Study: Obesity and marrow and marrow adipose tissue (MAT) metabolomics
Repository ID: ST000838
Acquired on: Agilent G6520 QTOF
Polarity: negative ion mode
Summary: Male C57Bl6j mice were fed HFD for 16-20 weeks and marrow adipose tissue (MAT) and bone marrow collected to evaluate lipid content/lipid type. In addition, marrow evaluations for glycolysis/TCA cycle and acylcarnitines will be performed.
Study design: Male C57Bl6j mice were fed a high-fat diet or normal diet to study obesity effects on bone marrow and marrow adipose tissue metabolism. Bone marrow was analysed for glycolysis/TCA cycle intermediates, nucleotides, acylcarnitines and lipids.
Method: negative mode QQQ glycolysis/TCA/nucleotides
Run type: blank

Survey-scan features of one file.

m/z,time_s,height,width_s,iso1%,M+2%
529.290,1386,4.1e2,13,-,-
327.020,1386,3.9e2,15,-,-
249.977,1386,3.9e2,10,-,-
309.102,1387,3.8e2,8,-,-
257.928,1388,6.7e2,24,-,-
130.994,1388,4.4e2,21,-,-
490.283,1389,6.0e2,13,-,-
473.268,1389,6.0e2,71,-,-
116.072,1389,5.1e2,16,-,-
233.063,1389,4.0e2,8,-,-
279.231,1390,6.1e2,6,-,-
249.974,1390,4.3e2,10,-,-
136.936,1391,4.8e2,7,-,-
306.076,1391,4.0e2,26,-,-
314.909,1394,7.6e2,8,-,-
477.263,1394,4.0e2,15,-,-
348.873,1394,4.0e2,11,-,-
276.932,1394,3.8e2,8,-,-
268.903,1396,8.3e2,24,-,-
289.909,1396,8.1e2,39,-,-
155.949,1396,3.8e2,12,-,-
176.045,1398,4.0e2,23,-,-
156.944,1400,5.8e2,19,-,-
348.882,1400,4.1e2,15,-,-
418.233,1400,3.7e2,8,-,-
284.267,1401,5.4e2,15,-,-
260.922,1401,3.7e2,12,-,-
279.234,1402,7.4e2,53,-,-
257.927,1402,6.7e2,16,-,-
505.280,1402,6.3e2,22,-,-
259.924,1402,5.8e2,13,-,-
372.864,1402,4.6e2,8,-,-
270.900,1402,4.3e2,21,-,-
311.910,1403,6.9e2,8,-,-
501.268,1403,6.8e2,22,-,-
209.936,1403,6.1e2,29,-,-
371.873,1403,4.3e2,17,-,-
327.018,1403,4.3e2,9,-,-
335.903,1405,8.2e2,41,-,-
289.911,1405,7.4e2,18,-,-
